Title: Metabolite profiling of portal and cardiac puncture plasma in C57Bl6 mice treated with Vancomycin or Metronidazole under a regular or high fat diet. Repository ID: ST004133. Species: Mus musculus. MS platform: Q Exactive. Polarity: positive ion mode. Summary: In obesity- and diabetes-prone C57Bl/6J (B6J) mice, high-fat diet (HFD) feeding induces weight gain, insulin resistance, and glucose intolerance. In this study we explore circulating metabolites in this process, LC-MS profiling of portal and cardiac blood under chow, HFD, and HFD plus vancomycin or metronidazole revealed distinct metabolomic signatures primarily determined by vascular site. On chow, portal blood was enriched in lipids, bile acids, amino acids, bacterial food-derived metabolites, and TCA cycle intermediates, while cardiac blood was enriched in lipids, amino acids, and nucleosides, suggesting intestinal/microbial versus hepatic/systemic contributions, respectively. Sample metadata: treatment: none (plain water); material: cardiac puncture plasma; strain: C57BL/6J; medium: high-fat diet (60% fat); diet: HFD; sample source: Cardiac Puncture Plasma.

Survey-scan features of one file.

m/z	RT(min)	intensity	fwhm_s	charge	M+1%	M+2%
341.229	1.79	2.8e5	4	-	-	-
359.240	1.79	2.6e5	2	-	-	-
274.163	1.79	2.6e5	11	-	-	-
133.100	1.79	2.2e5	3	-	-	-
423.211	1.79	2.1e5	2	-	-	-
625.260	1.79	2.1e5	4	-	-	-
333.152	1.79	1.9e5	2	-	-	-
383.237	1.80	2.5e6	3	1	20	-
436.251	1.80	2.4e6	3	1	23	-
239.162	1.80	1.9e6	5	-	-	-
306.189	1.80	1.8e6	3	1	19	-
538.516	1.80	1.8e6	3	1	38	-
269.127	1.80	1.2e6	5	1	24	-
540.532	1.80	7.1e5	2	-	-	-
329.193	1.80	7.1e5	5	-	-	-
520.506	1.80	6.9e5	3	1	34	-
109.101	1.80	6.1e5	5	-	-	-
146.059	1.80	4.5e5	3	-	-	-
378.246	1.80	4.1e5	4	-	-	-
132.044	1.80	3.4e5	4	-	-	-
289.272	1.80	2.7e5	3	-	-	-
83.084	1.80	2.4e5	3	-	-	-
111.020	1.80	1.9e5	5	-	-	-
366.370	1.80	4.6e5	3	-	-	-
375.152	1.80	4.5e5	4	-	-	-
370.105	1.80	3.4e5	3	-	-	-
254.137	1.80	3.3e5	4	-	-	-
279.121	1.80	2.5e5	8	-	-	-
262.199	1.80	2.0e5	2	-	-	-
441.206	1.81	6.3e5	3	-	-	-
107.085	1.81	4.5e5	5	-	-	-
175.096	1.81	3.9e5	3	-	-	-
405.209	1.81	3.8e5	3	-	-	-
163.074	1.81	3.5e5	4	-	-	-
218.116	1.81	3.0e5	4	-	-	-
313.139	1.81	2.9e5	3	-	-	-
83.617	1.81	2.7e5	3	-	-	-
136.021	1.81	2.4e5	2	-	-	-
293.172	1.81	2.0e5	3	-	-	-
524.501	1.81	2.0e5	2	-	-	-
115.053	1.81	1.8e5	3	-	-	-
397.198	1.81	1.3e6	4	-	-	-
453.164	1.81	7.5e5	3	1	35	-
227.163	1.81	6.5e5	5	-	-	-
340.355	1.81	3.9e5	3	-	-	-
322.183	1.81	3.0e5	2	-	-	-
295.188	1.81	2.3e5	5	-	-	-
711.364	1.81	2.3e5	2	-	-	-
83.085	1.81	2.2e5	3	-	-	-
302.194	1.81	2.0e5	6	-	-	-
160.159	1.81	1.9e5	4	-	-	-
295.115	1.82	1.1e6	4	1	19	-
223.131	1.82	9.0e5	5	-	-	-
285.092	1.82	8.8e5	4	1	23	-
218.137	1.82	6.4e5	10	-	-	-
256.153	1.82	5.8e5	7	-	-	-
458.212	1.82	4.7e5	3	-	-	-
260.184	1.82	4.5e5	4	-	-	-
427.191	1.82	3.8e5	3	-	-	-
184.984	1.82	3.2e5	4	-	-	-
127.038	1.82	1.9e5	2	-	-	-
677.677	1.82	1.9e5	2	-	-	-
522.220	1.82	1.8e5	3	-	-	-
105.897	1.82	1.8e5	1	-	-	-
347.240	1.82	2.1e6	3	1	18	-
675.670	1.82	1.5e6	3	-	-	-
422.235	1.82	1.1e6	4	1	24	-
278.194	1.82	1.0e6	3	-	-	-
283.150	1.82	7.6e5	4	-	-	-
381.214	1.82	2.8e5	3	-	-	-
131.533	1.82	2.8e5	3	-	-	-
187.125	1.82	2.1e5	3	-	-	-
245.173	1.83	1.2e6	3	1	17	-
272.220	1.83	3.5e5	3	-	-	-
256.225	1.83	3.2e5	3	-	-	-
232.026	1.83	3.0e5	2	-	-	-
240.166	1.83	3.0e5	3	-	-	-
292.282	1.83	2.4e5	3	-	-	-
111.080	1.83	2.2e5	2	-	-	-
279.193	1.83	2.0e5	2	-	-	-
108.057	1.83	1.9e5	3	-	-	-
198.184	1.83	1.8e6	4	1	14	-
209.152	1.83	1.4e6	4	1	18	-
157.085	1.83	8.7e5	5	-	-	-
221.152	1.83	7.3e5	5	-	-	-
209.176	1.83	6.3e5	3	-	-	-
267.157	1.83	6.2e5	7	-	-	-
173.132	1.83	4.7e5	3	-	-	-
222.057	1.83	4.7e5	4	-	-	-
237.183	1.83	4.1e5	5	-	-	-
147.064	1.83	3.4e5	3	-	-	-
508.308	1.83	2.8e5	3	-	-	-
398.202	1.83	2.6e5	3	-	-	-
163.147	1.83	2.1e5	3	-	-	-
461.271	1.84	2.3e6	4	1	22	-
676.673	1.84	8.2e5	3	-	-	-
225.147	1.84	6.2e5	7	-	-	-
191.142	1.84	6.0e5	4	1	17	-
286.163	1.84	5.7e5	4	-	-	-
211.168	1.84	4.8e5	4	-	-	-
611.245	1.84	4.6e5	5	-	-	-
254.210	1.84	3.6e5	5	-	-	-
299.137	1.84	3.3e5	5	-	-	-
529.334	1.84	3.1e5	2	-	-	-
369.222	1.84	2.9e5	4	-	-	-
286.983	1.84	2.8e5	3	-	-	-
285.121	1.84	2.6e5	8	-	-	-
175.147	1.84	2.5e5	3	-	-	-
170.153	1.84	2.4e5	3	-	-	-
233.130	1.84	2.2e5	2	-	-	-
439.197	1.84	1.9e5	2	-	-	-
196.125	1.84	1.8e5	3	-	-	-
202.143	1.84	1.7e5	2	-	-	-
408.220	1.84	8.0e5	4	1	11	-
193.158	1.84	3.9e5	3	-	-	-
265.142	1.84	3.5e5	6	-	-	-
445.240	1.84	3.3e5	2	-	-	-
90.014	1.84	2.9e5	3	-	-	-
192.150	1.84	2.9e5	1	-	-	-
128.106	1.84	2.0e5	2	-	-	-
264.179	1.84	2.3e6	3	1	11	-
208.168	1.84	1.4e6	3	1	12	-
313.199	1.84	1.1e6	6	1	19	68
211.132	1.84	9.2e5	6	-	-	-
373.183	1.84	8.7e5	3	-	-	-
295.149	1.84	8.1e5	3	-	-	-
404.216	1.84	5.5e5	2	-	-	-
248.184	1.84	5.1e5	4	-	-	-
556.526	1.84	4.7e5	2	-	-	-
331.209	1.84	4.4e5	3	-	-	-
337.327	1.84	3.7e5	3	-	-	-
425.250	1.84	2.7e5	1	-	-	-
334.308	1.84	2.2e5	2	-	-	-
311.312	1.84	2.2e5	1	-	-	-
277.141	1.84	2.2e5	5	-	-	-
268.153	1.84	1.7e5	5	-	-	-
378.282	1.85	1.9e6	4	1	23	-
231.158	1.85	1.5e6	3	-	-	-
288.179	1.85	5.1e5	6	-	-	-
361.219	1.85	3.8e5	4	-	-	-
394.223	1.85	3.7e5	3	-	-	-
78.802	1.85	3.5e5	3	-	-	-
431.381	1.85	3.1e5	2	-	-	-
371.180	1.85	2.4e5	3	-	-	-
181.158	1.85	2.2e5	2	-	-	-
612.247	1.85	2.0e5	5	-	-	-
408.306	1.85	1.7e5	3	-	-	-
310.308	1.85	6.1e5	3	-	-	-
359.167	1.85	4.1e5	3	-	-	-
270.168	1.85	3.2e5	6	-	-	-
317.193	1.85	3.2e5	3	-	-	-
480.277	1.85	2.3e5	3	-	-	-
413.175	1.85	2.1e5	3	-	-	-
478.194	1.86	1.8e6	4	1	31	-
157.121	1.86	3.1e5	6	-	-	-
665.239	1.86	1.8e5	2	-	-	-
394.204	1.86	4.5e5	4	-	-	-
143.069	1.86	2.2e5	3	-	-	-
240.085	1.86	1.9e5	2	-	-	-
392.371	1.86	1.8e5	2	-	-	-
336.235	1.87	1.8e6	3	1	16	-
188.127	1.87	1.1e6	3	-	-	-
197.116	1.87	1.1e6	3	-	-	-
299.183	1.87	9.0e5	7	1	16	-
242.137	1.87	7.5e5	5	-	-	-
129.054	1.87	5.0e5	3	-	-	-
151.111	1.87	4.0e5	2	-	-	-
380.188	1.87	2.9e5	3	-	-	-
429.281	1.87	2.1e5	2	-	-	-
325.116	1.87	1.2e6	5	-	-	-
341.191	1.87	1.2e6	3	1	18	-
192.137	1.87	1.1e6	3	1	16	-
253.142	1.87	7.6e5	9	1	12	-
239.126	1.87	7.1e5	9	-	-	-
255.119	1.87	7.0e5	2	-	-	-
250.163	1.87	6.5e5	3	-	-	-
364.266	1.87	6.3e5	3	-	-	-
179.106	1.87	5.6e5	2	-	-	-
378.355	1.87	5.6e5	2	-	-	-
243.194	1.87	5.2e5	4	-	-	-
431.203	1.87	3.9e5	6	-	-	-
284.293	1.87	3.8e5	2	-	-	-
139.111	1.87	3.6e5	3	-	-	-
251.126	1.87	3.6e5	7	-	-	-
111.043	1.87	3.2e5	2	-	-	-
193.121	1.87	3.2e5	4	-	-	-
442.203	1.87	3.1e5	2	-	-	-
642.258	1.87	2.5e5	3	-	-	-
214.106	1.87	2.5e5	5	-	-	-
273.087	1.87	2.4e5	3	-	-	-
207.100	1.87	2.2e5	3	-	-	-
624.442	1.87	2.1e5	2	-	-	-
480.210	1.87	2.1e5	5	-	-	-
374.140	1.88	2.3e6	2	1	18	-
279.017	1.88	2.0e6	4	-	-	-
354.334	1.88	1.2e6	3	1	28	-
244.153	1.88	9.9e5	4	1	12	-
282.277	1.88	3.9e5	2	-	-	-
345.152	1.88	3.2e5	3	-	-	-
431.313	1.88	2.8e5	2	-	-	-
